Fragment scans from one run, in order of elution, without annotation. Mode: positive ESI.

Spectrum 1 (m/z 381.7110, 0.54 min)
Mz <- c(84.043, 84.080, 91.053, 101.070, 110.071, 119.048, 129.101, 136.075, 137.078, 147.043, 181.097, 215.139, 239.151, 240.135, 292.129, 373.198, 380.196, 381.711)
y <- c(8, 10, 12, 4, 4, 10, 24, 100, 7, 9, 14, 19, 11, 10, 7, 4, 4, 7)

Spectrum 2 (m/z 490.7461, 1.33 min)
Mz <- c(84.043, 84.080, 110.071, 116.070, 120.080, 129.101, 147.076, 176.117, 217.134, 244.128, 245.128, 261.124, 341.182, 342.184, 360.688, 361.189, 361.691, 488.251)
y <- c(2, 2, 8, 13, 6, 8, 2, 2, 6, 11, 9, 5, 9, 2, 100, 38, 11, 7)

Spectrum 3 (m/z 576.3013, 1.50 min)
Mz <- c(110.071, 155.092, 217.119, 235.119, 245.130, 266.125, 314.172, 315.173, 331.162, 363.179, 405.722, 419.720, 420.222, 428.214, 468.247, 468.749, 573.316, 576.300)
y <- c(18, 12, 25, 12, 11, 23, 100, 16, 8, 9, 6, 28, 13, 9, 16, 7, 7, 64)

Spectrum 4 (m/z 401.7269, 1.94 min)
Mz <- c(84.080, 129.102, 130.049, 136.075, 147.076, 181.133, 200.140, 227.102, 233.129, 244.129, 245.133, 261.123, 281.196, 282.182, 299.209, 338.846, 339.182, 396.261)
y <- c(39, 19, 9, 27, 29, 8, 5, 14, 9, 100, 7, 8, 8, 5, 22, 12, 5, 12)

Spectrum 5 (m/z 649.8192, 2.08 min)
Mz <- c(110.071, 193.108, 204.077, 217.119, 221.103, 235.119, 266.124, 285.102, 310.143, 314.172, 315.173, 349.162, 363.176, 413.161, 493.237, 493.741, 541.764, 649.819)
y <- c(16, 10, 8, 51, 27, 20, 12, 25, 10, 100, 22, 14, 12, 22, 23, 11, 12, 92)

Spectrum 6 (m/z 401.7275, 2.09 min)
Mz <- c(84.080, 129.102, 130.049, 136.075, 147.076, 155.117, 181.134, 183.149, 200.139, 227.103, 233.130, 244.130, 245.132, 261.124, 281.198, 299.209, 300.210, 396.261)
y <- c(27, 12, 9, 18, 26, 3, 6, 6, 4, 15, 6, 100, 12, 9, 7, 25, 4, 10)

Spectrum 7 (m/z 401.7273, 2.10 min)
Mz <- c(84.080, 129.102, 130.049, 136.075, 147.076, 155.118, 181.134, 182.129, 183.149, 200.140, 227.103, 233.129, 244.130, 245.133, 261.124, 281.197, 299.208, 396.262)
y <- c(30, 13, 9, 21, 27, 5, 6, 4, 6, 4, 14, 6, 100, 12, 10, 7, 23, 11)

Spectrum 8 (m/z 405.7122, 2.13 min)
Mz <- c(84.080, 91.054, 119.049, 120.080, 129.102, 130.050, 136.076, 137.079, 147.044, 147.076, 181.097, 233.165, 239.151, 244.130, 245.131, 292.130, 391.199, 405.711)
y <- c(4, 7, 8, 8, 11, 5, 100, 10, 11, 11, 14, 4, 4, 42, 6, 5, 7, 7)

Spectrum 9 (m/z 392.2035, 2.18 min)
Mz <- c(84.040, 84.077, 86.092, 110.067, 116.065, 120.075, 129.098, 136.071, 183.142, 184.143, 211.136, 212.137, 244.156, 249.151, 277.144, 279.133, 295.154, 392.204)
y <- c(7, 9, 32, 24, 25, 11, 9, 35, 100, 6, 56, 6, 12, 26, 7, 6, 17, 37)

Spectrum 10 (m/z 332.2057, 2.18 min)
Mz <- c(84.040, 86.092, 110.067, 118.081, 130.043, 147.072, 176.073, 185.158, 186.161, 187.138, 213.152, 215.131, 219.125, 220.131, 221.094, 231.160, 249.088, 306.109)
y <- c(12, 100, 13, 12, 8, 10, 11, 76, 14, 48, 34, 51, 70, 8, 26, 19, 23, 31)

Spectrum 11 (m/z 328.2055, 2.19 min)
Mz <- c(84.075, 86.091, 104.046, 129.095, 169.124, 175.080, 183.140, 185.155, 197.118, 203.074, 213.149, 229.143, 230.145, 231.154, 244.153, 328.207)
y <- c(3, 12, 5, 3, 9, 3, 3, 8, 14, 2, 5, 100, 14, 3, 3, 23)

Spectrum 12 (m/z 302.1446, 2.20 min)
Mz <- c(84.039, 86.091, 101.065, 102.048, 115.080, 130.042, 136.068, 137.067, 147.069, 169.124, 197.117, 198.119, 215.115, 227.090, 233.117, 244.117, 245.117, 261.110)
y <- c(71, 30, 11, 9, 11, 79, 84, 11, 32, 45, 100, 12, 25, 47, 42, 87, 13, 38)

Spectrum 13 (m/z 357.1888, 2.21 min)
Mz <- c(84.038, 84.074, 86.089, 102.047, 115.078, 129.093, 130.040, 148.049, 181.120, 183.137, 198.110, 213.132, 226.103, 227.129, 228.155, 261.126, 339.179, 342.227)
y <- c(65, 47, 100, 34, 26, 99, 26, 87, 12, 12, 14, 21, 83, 17, 16, 21, 38, 17)

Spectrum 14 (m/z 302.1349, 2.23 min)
Mz <- c(84.036, 84.072, 86.088, 110.063, 115.075, 116.060, 129.090, 130.038, 136.064, 147.063, 169.120, 197.111, 215.107, 227.085, 233.110, 244.107, 244.147, 261.101)
y <- c(62, 37, 66, 21, 20, 26, 33, 69, 97, 28, 53, 100, 20, 46, 42, 87, 20, 34)

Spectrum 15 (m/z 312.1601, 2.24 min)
Mz <- c(83.051, 84.071, 86.088, 110.059, 110.084, 120.068, 122.083, 139.108, 140.111, 153.086, 167.100, 168.103, 183.107, 195.093, 196.097, 201.102, 272.107, 284.168)
y <- c(9, 6, 7, 4, 6, 8, 15, 83, 8, 4, 66, 7, 5, 100, 12, 3, 7, 14)

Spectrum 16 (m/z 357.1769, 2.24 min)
Mz <- c(84.035, 84.071, 86.087, 102.044, 110.058, 115.074, 129.088, 130.037, 147.096, 148.044, 156.062, 199.088, 213.127, 214.109, 226.096, 244.142, 263.080, 339.169)
y <- c(45, 45, 100, 33, 34, 17, 72, 35, 13, 42, 17, 13, 20, 17, 51, 14, 25, 18)

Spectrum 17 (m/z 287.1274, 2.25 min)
Mz <- c(112.073, 113.057, 116.056, 117.060, 120.066, 127.071, 140.065, 142.080, 152.064, 155.063, 156.075, 157.088, 169.088, 186.113, 197.080, 214.104, 215.107, 217.109)
y <- c(16, 6, 100, 6, 16, 17, 3, 35, 2, 10, 5, 4, 16, 25, 6, 65, 6, 4)

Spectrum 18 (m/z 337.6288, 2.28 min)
Mz <- c(84.030, 115.068, 130.030, 136.055, 143.096, 144.099, 147.054, 171.087, 227.069, 233.093, 234.098, 244.092, 245.095, 261.085, 268.126)
y <- c(7, 3, 16, 10, 79, 5, 21, 18, 11, 19, 3, 100, 11, 15, 5)

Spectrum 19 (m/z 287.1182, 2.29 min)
Mz <- c(86.081, 110.053, 112.070, 113.053, 116.053, 120.061, 121.063, 127.067, 142.075, 155.060, 156.071, 157.083, 169.083, 186.107, 197.074, 214.098, 215.104, 217.100)
y <- c(6, 5, 20, 7, 100, 20, 5, 16, 38, 8, 9, 8, 14, 25, 10, 66, 7, 5)

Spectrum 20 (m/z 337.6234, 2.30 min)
Mz <- c(84.029, 101.053, 115.067, 130.028, 136.052, 143.094, 144.097, 147.052, 171.085, 227.065, 233.090, 234.090, 244.089, 245.091, 261.079, 262.083, 268.121, 330.128)
y <- c(8, 2, 3, 19, 13, 79, 7, 22, 18, 12, 19, 2, 100, 11, 15, 2, 5, 2)

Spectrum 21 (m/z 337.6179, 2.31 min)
Mz <- c(84.028, 110.051, 115.064, 120.058, 130.026, 136.050, 143.091, 144.095, 147.049, 171.081, 227.061, 233.087, 234.090, 244.085, 245.087, 261.076, 262.079, 268.116)
y <- c(7, 2, 3, 3, 16, 10, 80, 5, 19, 19, 12, 18, 2, 100, 11, 15, 2, 5)

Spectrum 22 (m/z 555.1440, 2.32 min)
Mz <- c(120.058, 136.050, 244.086, 245.069, 246.071, 283.093, 311.083, 408.104)
y <- c(17, 18, 2, 100, 12, 9, 4, 2)

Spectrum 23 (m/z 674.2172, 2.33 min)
Mz <- c(130.024, 136.048, 143.090, 147.047, 171.079, 227.058, 233.082, 244.081, 245.081, 261.072, 268.113, 403.153, 407.110, 431.143, 504.145, 505.146, 506.147, 674.217)
y <- c(5, 6, 6, 22, 4, 6, 18, 100, 12, 8, 6, 3, 3, 5, 70, 21, 3, 25)

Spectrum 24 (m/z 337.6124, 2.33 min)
Mz <- c(84.027, 84.063, 86.079, 110.049, 120.057, 129.075, 130.024, 136.049, 143.089, 147.047, 171.078, 227.059, 229.109, 233.082, 244.082, 245.083, 261.071, 272.081)
y <- c(20, 21, 29, 20, 21, 16, 22, 18, 82, 22, 20, 17, 18, 21, 100, 15, 16, 18)

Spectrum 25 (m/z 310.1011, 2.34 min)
Mz <- c(84.062, 101.086, 104.030, 105.032, 106.026, 116.045, 120.055, 129.074, 130.058, 147.081, 181.057, 199.073, 217.086, 226.106, 244.114, 245.097, 286.105, 300.108)
y <- c(17, 3, 81, 4, 5, 8, 17, 12, 11, 17, 4, 4, 16, 11, 100, 13, 9, 4)

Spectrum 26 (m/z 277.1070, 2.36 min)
Mz <- c(84.024, 84.060, 86.076, 101.048, 107.024, 115.059, 130.020, 136.044, 147.043, 169.094, 183.106, 190.095, 197.082, 211.095, 212.097, 227.050, 244.072, 245.075)
y <- c(52, 9, 78, 9, 10, 10, 65, 16, 19, 19, 33, 10, 19, 100, 10, 27, 67, 17)

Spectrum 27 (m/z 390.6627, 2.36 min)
Mz <- c(84.060, 86.076, 110.044, 120.053, 129.072, 130.020, 147.042, 169.094, 181.091, 183.107, 197.118, 211.096, 219.108, 227.051, 244.073, 245.073, 310.141, 341.175)
y <- c(38, 11, 4, 5, 16, 9, 30, 4, 6, 13, 7, 6, 5, 12, 100, 13, 5, 9)

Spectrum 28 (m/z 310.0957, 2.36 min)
Mz <- c(84.024, 84.061, 86.075, 104.028, 116.043, 120.053, 129.072, 130.020, 130.057, 147.078, 201.077, 217.082, 226.105, 244.109, 245.072, 245.091, 251.062, 279.055)
y <- c(15, 23, 28, 100, 37, 39, 26, 14, 12, 22, 16, 20, 13, 100, 12, 13, 16, 12)

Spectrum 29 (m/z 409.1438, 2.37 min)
Mz <- c(83.039, 86.074, 139.088, 140.091, 153.064, 167.077, 168.079, 169.092, 195.065, 196.068, 197.080, 199.132, 215.086, 216.088, 292.093, 298.103, 359.104)
y <- c(16, 8, 62, 5, 8, 42, 4, 5, 100, 9, 8, 4, 36, 3, 3, 11, 3)

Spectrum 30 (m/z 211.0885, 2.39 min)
Mz <- c(86.073, 98.033, 114.060, 127.053, 137.033, 138.091, 153.025, 154.033, 155.038, 155.113, 156.116, 166.078, 183.101, 184.103, 194.066, 195.041, 196.042, 211.089)
y <- c(8, 2, 4, 1, 1, 4, 1, 11, 1, 3, 1, 1, 11, 1, 1, 4, 1, 100)

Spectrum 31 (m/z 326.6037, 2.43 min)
Mz <- c(84.017, 86.069, 101.038, 115.050, 130.009, 147.030, 169.081, 185.107, 186.110, 191.088, 197.067, 198.067, 211.078, 213.094, 227.032, 244.053, 245.056, 310.116)
y <- c(7, 33, 3, 3, 13, 22, 23, 45, 5, 5, 16, 3, 3, 20, 16, 100, 10, 14)

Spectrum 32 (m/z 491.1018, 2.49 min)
Mz <- c(120.035, 136.024, 229.069, 230.071, 235.056, 263.040, 344.053)
y <- c(2, 20, 100, 12, 10, 6, 5)

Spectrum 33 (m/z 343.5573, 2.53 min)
Mz <- c(86.060, 112.039, 116.020, 120.028, 127.032, 142.037, 155.016, 156.028, 157.042, 169.037, 186.056, 197.019, 197.044, 214.038, 217.041, 229.058, 230.060, 311.049)
y <- c(11, 15, 9, 6, 9, 30, 10, 16, 6, 18, 17, 11, 6, 31, 6, 100, 14, 8)

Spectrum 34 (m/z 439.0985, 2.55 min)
Mz <- c(86.057, 98.016, 116.019, 125.999, 183.068, 184.071, 211.051, 212.054, 213.063, 229.054, 230.057, 296.104, 324.086, 325.088, 326.064, 327.066, 342.088, 439.098)
y <- c(40, 5, 22, 5, 56, 6, 100, 10, 2, 43, 5, 3, 60, 10, 40, 6, 2, 88)

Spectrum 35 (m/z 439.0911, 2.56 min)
Mz <- c(86.056, 98.015, 116.017, 125.998, 183.065, 184.068, 211.048, 212.050, 213.061, 229.050, 230.052, 296.100, 324.080, 325.082, 326.059, 327.062, 439.091)
y <- c(40, 5, 22, 4, 62, 6, 100, 10, 2, 40, 5, 4, 62, 10, 32, 4, 86)

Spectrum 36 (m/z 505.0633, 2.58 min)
Mz <- c(86.055, 136.011, 229.046, 230.005, 230.049, 249.042, 277.022)
y <- c(6, 18, 100, 5, 12, 11, 4)

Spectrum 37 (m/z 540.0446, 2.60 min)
Mz <- c(86.053, 141.033, 155.041, 167.036, 183.024, 183.060, 195.017, 200.041, 201.041, 211.040, 215.034, 216.037, 228.023, 294.038, 308.046, 316.033, 409.045, 537.038)
y <- c(22, 8, 15, 6, 7, 18, 7, 70, 6, 11, 100, 12, 20, 6, 9, 7, 6, 6)

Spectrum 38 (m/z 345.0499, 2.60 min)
Mz <- c(86.053, 110.016, 111.018, 116.012, 137.997, 165.979, 178.046, 183.059, 211.039, 217.042, 223.045, 224.046, 229.041, 230.044, 234.008, 251.026, 252.029, 319.054)
y <- c(27, 100, 5, 36, 6, 6, 25, 8, 4, 9, 55, 6, 87, 10, 5, 99, 14, 4)

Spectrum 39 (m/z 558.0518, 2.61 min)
Mz <- c(171.064, 199.045, 263.009, 264.011, 296.050, 360.013, 361.016, 362.018)
y <- c(4, 4, 26, 4, 2, 100, 22, 2)

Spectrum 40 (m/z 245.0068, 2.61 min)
Mz <- c(84.035, 98.011, 111.971, 120.021, 121.023, 122.026, 133.013, 147.999, 152.994, 153.997, 154.994, 160.024, 172.022, 172.051, 189.031, 198.084, 217.024, 245.006)
y <- c(1, 13, 2, 52, 4, 1, 2, 2, 3, 35, 3, 1, 4, 1, 2, 1, 8, 100)

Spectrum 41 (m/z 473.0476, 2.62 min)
Mz <- c(120.023, 217.028, 218.032, 229.044, 230.046, 245.009, 246.012, 376.041, 473.048)
y <- c(5, 16, 2, 100, 12, 13, 2, 7, 8)

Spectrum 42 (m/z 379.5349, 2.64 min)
Mz <- c(84.005, 102.008, 118.032, 120.026, 141.037, 143.052, 169.021, 171.034, 183.030, 199.017, 217.034, 218.037, 226.999, 229.013, 245.017, 268.044, 326.021, 344.026)
y <- c(17, 47, 100, 41, 23, 40, 16, 52, 17, 30, 77, 12, 55, 32, 65, 48, 15, 65)

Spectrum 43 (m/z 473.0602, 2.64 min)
Mz <- c(86.057, 110.020, 116.018, 120.025, 169.055, 183.067, 211.048, 217.035, 219.052, 229.049, 230.053, 233.021, 245.015, 247.035, 263.018, 376.051, 377.055, 473.061)
y <- c(10, 3, 3, 13, 2, 6, 3, 12, 2, 100, 11, 2, 12, 2, 4, 11, 2, 9)

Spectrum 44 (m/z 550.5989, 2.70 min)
Mz <- c(120.038, 127.042, 133.014, 136.028, 155.027, 183.085, 213.012, 217.057, 230.033, 231.035, 235.062, 245.043, 252.046, 263.047, 337.105, 360.066, 365.090, 366.093)
y <- c(5, 5, 4, 25, 17, 8, 9, 12, 100, 10, 17, 8, 4, 9, 11, 3, 17, 4)

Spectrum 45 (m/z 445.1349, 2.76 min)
Mz <- c(86.075, 120.050, 127.055, 136.042, 137.045, 155.044, 217.080, 229.099, 230.100, 235.086, 236.088, 245.067, 263.074, 286.104, 383.135, 384.139, 399.105, 400.106)
y <- c(7, 13, 12, 100, 11, 17, 28, 62, 6, 59, 8, 19, 16, 12, 60, 12, 31, 7)

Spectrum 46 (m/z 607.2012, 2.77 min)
Mz <- c(86.077, 120.054, 127.058, 136.045, 155.047, 183.109, 185.123, 213.039, 213.113, 217.087, 230.062, 231.065, 245.075, 259.098, 337.151, 365.138, 376.143, 594.196)
y <- c(7, 4, 4, 18, 12, 7, 10, 7, 12, 9, 100, 10, 5, 4, 5, 9, 3, 7)

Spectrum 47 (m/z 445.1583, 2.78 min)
Mz <- c(86.078, 120.057, 127.061, 136.049, 137.050, 155.051, 217.091, 229.111, 230.113, 235.100, 236.102, 245.082, 263.089, 286.122, 383.155, 384.159, 399.126, 400.128)
y <- c(5, 12, 12, 100, 9, 20, 31, 53, 8, 60, 7, 23, 22, 11, 59, 10, 30, 6)

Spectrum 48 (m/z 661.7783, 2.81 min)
Mz <- c(86.083, 101.055, 120.063, 169.108, 171.088, 197.100, 199.079, 217.103, 244.096, 245.079, 246.082, 298.135, 342.130, 397.189, 475.719, 496.243, 583.240, 584.244)
y <- c(10, 8, 8, 9, 7, 7, 10, 7, 7, 100, 15, 12, 5, 10, 5, 13, 16, 6)

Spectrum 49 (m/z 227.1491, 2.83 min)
Mz <- c(81.058, 86.085, 87.089, 106.050, 114.077, 121.064, 144.024, 154.141, 155.138, 170.086, 171.092, 178.045, 182.133, 183.139, 199.158, 199.191, 200.156, 227.149)
y <- c(1, 32, 2, 1, 12, 1, 1, 8, 1, 1, 1, 1, 11, 2, 10, 1, 2, 100)

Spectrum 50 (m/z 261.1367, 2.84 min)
Mz <- c(86.088, 91.047, 103.046, 105.058, 113.024, 114.027, 114.081, 120.069, 121.072, 146.085, 148.062, 156.067, 170.086, 188.126, 216.119, 233.143, 234.147, 261.137)
y <- c(22, 3, 4, 5, 4, 4, 8, 100, 14, 4, 3, 2, 4, 21, 10, 15, 5, 96)

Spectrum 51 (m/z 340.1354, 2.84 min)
Mz <- c(86.088, 107.038, 116.060, 117.065, 162.051, 167.056, 168.037, 168.066, 177.076, 185.091, 195.075, 212.099, 213.102, 233.096, 234.103, 235.104, 325.175, 340.135)
y <- c(10, 9, 37, 3, 3, 4, 14, 4, 3, 9, 11, 42, 5, 9, 72, 6, 8, 100)

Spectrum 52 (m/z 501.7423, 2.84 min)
Mz <- c(86.088, 120.070, 127.075, 136.063, 155.067, 183.133, 185.148, 213.140, 217.113, 229.134, 230.138, 245.106, 286.150, 376.187, 383.194, 384.198, 399.168, 408.158)
y <- c(45, 16, 12, 54, 22, 7, 51, 47, 26, 100, 15, 18, 16, 9, 58, 10, 20, 7)

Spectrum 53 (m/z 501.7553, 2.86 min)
Mz <- c(86.090, 120.073, 127.077, 136.066, 155.072, 185.154, 213.147, 217.120, 229.140, 230.142, 245.113, 286.160, 376.198, 383.205, 384.209, 399.176, 408.166, 473.245)
y <- c(50, 20, 11, 58, 20, 42, 47, 21, 100, 14, 20, 19, 10, 61, 10, 23, 9, 7)

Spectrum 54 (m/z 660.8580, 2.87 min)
Mz <- c(86.093, 120.076, 169.127, 195.106, 197.121, 199.101, 217.126, 227.094, 229.110, 245.119, 296.186, 342.168, 344.169, 345.173, 395.251, 425.250, 455.247, 583.305)
y <- c(11, 13, 35, 8, 39, 18, 11, 26, 11, 12, 31, 13, 100, 14, 24, 9, 9, 16)

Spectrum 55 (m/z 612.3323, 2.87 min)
Mz <- c(86.092, 116.066, 120.076, 171.143, 174.059, 199.102, 199.136, 217.092, 217.125, 227.094, 229.144, 230.104, 245.109, 259.145, 287.140, 298.200, 344.169, 583.300)
y <- c(31, 19, 28, 41, 100, 21, 52, 20, 22, 27, 24, 48, 33, 33, 66, 22, 91, 24)

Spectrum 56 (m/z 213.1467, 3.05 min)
Mz <- c(80.045, 86.096, 87.098, 100.063, 111.075, 126.091, 136.075, 141.056, 151.145, 155.078, 165.079, 171.057, 185.063, 187.126, 195.079, 211.103, 213.147)
y <- c(2, 8, 4, 3, 2, 2, 4, 2, 3, 2, 2, 2, 1, 4, 2, 3, 100)

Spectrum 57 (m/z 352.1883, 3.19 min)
Mz <- c(84.043, 96.079, 121.080, 123.056, 137.107, 179.118, 180.121, 194.116, 207.116, 235.109, 236.112, 352.188)
y <- c(3, 5, 2, 10, 6, 67, 5, 4, 5, 100, 13, 52)

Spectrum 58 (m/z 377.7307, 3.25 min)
Mz <- c(118.067, 120.079, 147.076, 169.137, 174.127, 175.130, 188.146, 200.081, 220.149, 227.104, 242.171, 244.135, 261.164, 273.133, 287.215, 288.214, 315.209, 316.212)
y <- c(8, 9, 24, 8, 100, 18, 32, 10, 9, 21, 12, 27, 14, 10, 59, 16, 91, 19)

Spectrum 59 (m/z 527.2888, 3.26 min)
Mz <- c(86.096, 145.063, 172.075, 182.059, 185.049, 186.054, 200.071, 201.074, 229.155, 230.160, 244.129, 255.112, 271.144, 272.146, 273.155, 299.139, 300.139, 301.145)
y <- c(3, 3, 17, 3, 5, 2, 100, 16, 45, 3, 2, 2, 54, 8, 3, 76, 12, 2)

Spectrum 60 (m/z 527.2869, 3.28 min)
Mz <- c(127.086, 144.078, 145.068, 172.075, 182.060, 185.051, 200.070, 201.074, 229.154, 263.151, 271.144, 272.149, 299.139, 300.148, 303.177, 337.121, 365.223, 525.276)
y <- c(3, 2, 3, 9, 5, 4, 100, 16, 28, 3, 40, 7, 41, 4, 3, 3, 3, 3)

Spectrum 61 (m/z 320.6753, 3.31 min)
Mz <- c(86.092, 116.069, 147.056, 174.069, 183.147, 192.074, 211.148, 220.070, 221.075, 222.023, 241.117, 274.112, 287.152, 288.156, 315.142, 315.182, 316.152, 319.148)
y <- c(15, 100, 16, 13, 13, 31, 10, 18, 10, 8, 10, 11, 85, 29, 39, 12, 9, 10)

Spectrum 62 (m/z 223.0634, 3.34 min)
Mz <- c(118.029, 124.993, 133.082, 134.083, 135.095, 137.022, 149.110, 159.084, 171.041, 189.024, 190.997, 198.973, 199.057, 207.035, 208.030, 209.009, 210.013, 214.985)
y <- c(31, 27, 16, 23, 27, 20, 19, 16, 34, 22, 37, 26, 30, 61, 28, 100, 17, 27)

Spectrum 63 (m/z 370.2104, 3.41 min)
Mz <- c(86.095, 132.101, 160.049, 178.060, 179.064, 183.149, 184.152, 188.045, 206.054, 207.061, 211.145, 229.154, 230.156, 242.139, 273.134, 274.139, 301.129, 302.131)
y <- c(16, 5, 8, 54, 8, 19, 3, 6, 30, 4, 10, 67, 8, 3, 100, 20, 71, 13)

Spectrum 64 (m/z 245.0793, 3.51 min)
Mz <- c(86.096, 103.052, 118.084, 120.057, 120.079, 128.113, 146.056, 154.073, 154.092, 163.001, 167.073, 192.076, 197.053, 210.116, 217.139, 226.116, 239.144, 245.079)
y <- c(11, 10, 20, 9, 19, 10, 12, 31, 15, 17, 16, 13, 11, 10, 10, 10, 12, 100)

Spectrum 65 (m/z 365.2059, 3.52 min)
Mz <- c(136.121, 144.082, 148.074, 175.121, 184.028, 229.145, 243.101, 252.127, 268.137, 269.146, 276.103, 300.113, 301.121, 312.122, 321.087, 337.210, 363.659, 365.210)
y <- c(6, 10, 9, 7, 6, 6, 6, 7, 11, 6, 7, 6, 10, 7, 10, 16, 6, 100)

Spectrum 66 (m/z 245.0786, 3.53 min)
Mz <- c(91.053, 118.082, 120.079, 129.059, 153.985, 154.072, 155.969, 172.099, 176.060, 184.105, 198.126, 201.090, 204.836, 205.119, 217.122, 226.181, 242.138, 245.079)
y <- c(5, 5, 11, 10, 6, 15, 5, 5, 4, 5, 5, 5, 5, 5, 5, 4, 4, 100)

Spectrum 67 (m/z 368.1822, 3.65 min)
Mz <- c(118.046, 125.110, 166.084, 184.097, 195.087, 195.111, 196.118, 229.156, 230.149, 241.120, 251.100, 273.135, 301.128, 303.119, 305.160, 321.085, 325.145, 339.103)
y <- c(8, 8, 18, 52, 9, 12, 8, 19, 7, 9, 100, 26, 7, 7, 7, 12, 7, 7)

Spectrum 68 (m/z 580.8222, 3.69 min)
Mz <- c(86.096, 98.057, 137.106, 179.157, 199.112, 207.148, 207.175, 217.136, 227.106, 235.144, 236.150, 245.113, 342.178, 344.183, 371.227, 454.226, 455.263, 470.742)
y <- c(13, 4, 4, 10, 6, 34, 6, 10, 11, 100, 21, 7, 10, 31, 5, 6, 5, 4)

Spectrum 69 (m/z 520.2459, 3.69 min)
Mz <- c(86.096, 136.077, 148.077, 171.005, 197.129, 215.081, 217.128, 229.156, 235.088, 259.100, 263.073, 303.118, 399.204, 406.212, 463.212, 463.705, 464.211, 520.249)
y <- c(10, 18, 8, 10, 11, 8, 9, 15, 10, 10, 9, 8, 8, 8, 9, 15, 10, 100)

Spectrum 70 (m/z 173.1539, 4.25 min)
Mz <- c(75.042, 83.048, 83.085, 85.105, 89.057, 95.083, 97.062, 97.108, 103.076, 117.094, 121.083, 132.008, 135.123, 143.058, 153.131, 155.978, 161.079, 173.157)
y <- c(19, 8, 13, 11, 23, 16, 11, 10, 36, 22, 13, 9, 8, 10, 7, 9, 8, 100)

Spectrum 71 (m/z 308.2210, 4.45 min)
Mz <- c(84.959, 153.104, 154.080, 162.129, 162.986, 171.017, 178.989, 209.051, 211.077, 211.150, 230.115, 253.060, 274.067, 289.111, 290.117, 303.108, 306.213, 308.223)
y <- c(9, 8, 8, 9, 11, 6, 14, 6, 7, 12, 8, 9, 7, 15, 6, 10, 14, 100)

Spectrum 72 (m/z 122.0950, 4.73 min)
Mz <- c(79.053, 97.995, 104.054, 105.041, 105.068)
y <- c(12, 5, 5, 6, 100)

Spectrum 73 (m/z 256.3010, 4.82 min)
Mz <- c(85.099, 86.092, 98.062, 139.112, 146.996, 168.126, 181.160, 183.148, 184.008, 187.003, 195.128, 205.071, 211.071, 219.021, 224.171, 238.073, 246.114, 256.300)
y <- c(12, 12, 10, 11, 8, 10, 10, 10, 8, 12, 8, 10, 8, 8, 9, 9, 12, 100)

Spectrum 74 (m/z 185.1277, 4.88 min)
Mz <- c(97.070, 99.054, 101.083, 114.097, 114.957, 115.963, 130.954, 137.020, 140.106, 144.063, 155.976, 157.134, 158.129, 167.064, 168.974, 173.075, 180.043, 185.130)
y <- c(12, 13, 16, 17, 10, 11, 10, 17, 17, 13, 10, 19, 10, 11, 11, 22, 11, 100)

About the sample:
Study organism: Escherichia coli
MS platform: maXis 4G
Study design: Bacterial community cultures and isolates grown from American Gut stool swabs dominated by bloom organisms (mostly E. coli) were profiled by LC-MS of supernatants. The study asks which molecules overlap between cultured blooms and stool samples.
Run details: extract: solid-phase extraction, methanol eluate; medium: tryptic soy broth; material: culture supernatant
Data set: AMG Bloom Attack
Tags: bacteria, cultures, bloom
